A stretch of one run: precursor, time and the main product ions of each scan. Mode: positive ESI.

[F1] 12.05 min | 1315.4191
peak 1315.415 / 999
peak 309.278 / 196
peak 310.282 / 44
peak 1312.929 / 28
peak 307.266 / 27

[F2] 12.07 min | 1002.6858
peak 1002.682 / 999
peak 309.279 / 204
peak 310.280 / 41
peak 979.325 / 29
peak 265.252 / 29
peak 1001.017 / 27

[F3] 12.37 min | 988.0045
peak 988.007 / 999
peak 309.279 / 141
peak 310.281 / 62
peak 985.336 / 57
peak 986.325 / 46
peak 985.674 / 40
peak 986.002 / 36

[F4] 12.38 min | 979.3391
peak 979.334 / 999
peak 309.272 / 75
peak 283.262 / 63

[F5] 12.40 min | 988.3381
peak 988.341 / 999
peak 309.281 / 154
peak 310.280 / 89
peak 986.677 / 76
peak 985.673 / 70
peak 986.340 / 53

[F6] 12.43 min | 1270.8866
peak 1270.885 / 999
peak 309.279 / 144
peak 1267.379 / 125
peak 1267.877 / 90
peak 1268.397 / 80
peak 1268.897 / 70
peak 1266.859 / 59
peak 307.261 / 31
peak 1269.378 / 30
peak 310.276 / 28

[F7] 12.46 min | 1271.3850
peak 1271.390 / 999
peak 309.279 / 123
peak 1267.887 / 63
peak 1267.381 / 46
peak 1268.897 / 42
peak 1268.384 / 41
peak 307.262 / 27
peak 310.281 / 22
peak 1269.403 / 21
peak 1269.807 / 19

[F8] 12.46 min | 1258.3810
peak 1258.378 / 999
peak 309.280 / 107
peak 283.262 / 61
peak 307.264 / 55

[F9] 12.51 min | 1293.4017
peak 1293.402 / 999
peak 309.281 / 91
peak 307.261 / 23
peak 310.278 / 22
peak 1258.391 / 18
peak 1290.392 / 14
peak 1290.904 / 14
peak 1291.433 / 13
peak 1291.380 / 12
peak 1291.850 / 11

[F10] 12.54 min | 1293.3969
peak 1293.403 / 999
peak 309.281 / 124
peak 1290.920 / 24
peak 307.266 / 22
peak 310.281 / 18
peak 1291.434 / 14
peak 1290.418 / 13
peak 1291.383 / 10
peak 1258.914 / 10
peak 308.266 / 10

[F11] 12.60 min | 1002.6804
peak 1002.680 / 999
peak 309.283 / 135
peak 310.285 / 40
peak 979.674 / 30
peak 265.252 / 23

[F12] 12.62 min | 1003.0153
peak 1003.018 / 999
peak 309.276 / 139
peak 310.283 / 60
peak 1000.999 / 28
peak 979.342 / 26

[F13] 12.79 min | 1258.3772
peak 1258.373 / 999
peak 309.279 / 128
peak 307.263 / 44
peak 1256.402 / 34
peak 1255.889 / 32

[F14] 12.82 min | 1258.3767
peak 1258.381 / 999
peak 309.281 / 169

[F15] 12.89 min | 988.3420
peak 988.341 / 999
peak 309.279 / 137
peak 986.685 / 38
peak 310.285 / 26
peak 985.684 / 23

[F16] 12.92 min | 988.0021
peak 988.005 / 999
peak 309.278 / 108
peak 985.330 / 48
peak 986.331 / 32

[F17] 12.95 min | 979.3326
peak 979.333 / 999
peak 309.280 / 141
peak 467.882 / 48
peak 977.648 / 48

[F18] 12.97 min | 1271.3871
peak 1271.389 / 999
peak 309.278 / 106
peak 1267.886 / 41
peak 1267.395 / 25
peak 307.265 / 25
peak 1268.375 / 23
peak 1268.888 / 19
peak 310.286 / 16
peak 1269.881 / 14
peak 1269.417 / 13

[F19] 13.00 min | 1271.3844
peak 1271.385 / 999
peak 309.279 / 109
peak 310.279 / 25
peak 1267.890 / 25
peak 1267.389 / 25
peak 307.264 / 22
peak 1268.370 / 18
peak 1268.889 / 17
peak 1269.399 / 14
peak 295.896 / 11

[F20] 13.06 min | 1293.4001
peak 1293.403 / 999
peak 309.279 / 149
peak 307.260 / 50
peak 310.288 / 37
peak 1290.917 / 33
peak 1291.872 / 20

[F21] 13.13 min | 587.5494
peak 587.548 / 999
peak 216.001 / 30

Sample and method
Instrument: maXis
Study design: Food and beverage samples from Italy, including plants, insects, dairy and processed foods, were profiled by untargeted LC-MS/MS after ethanol-water extraction. The design is a survey of many food types, with no treatment groups.
Run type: blank
Method: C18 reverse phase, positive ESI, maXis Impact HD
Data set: GFOP - Food - Italy - Italy plate2
Tags: food, Italy
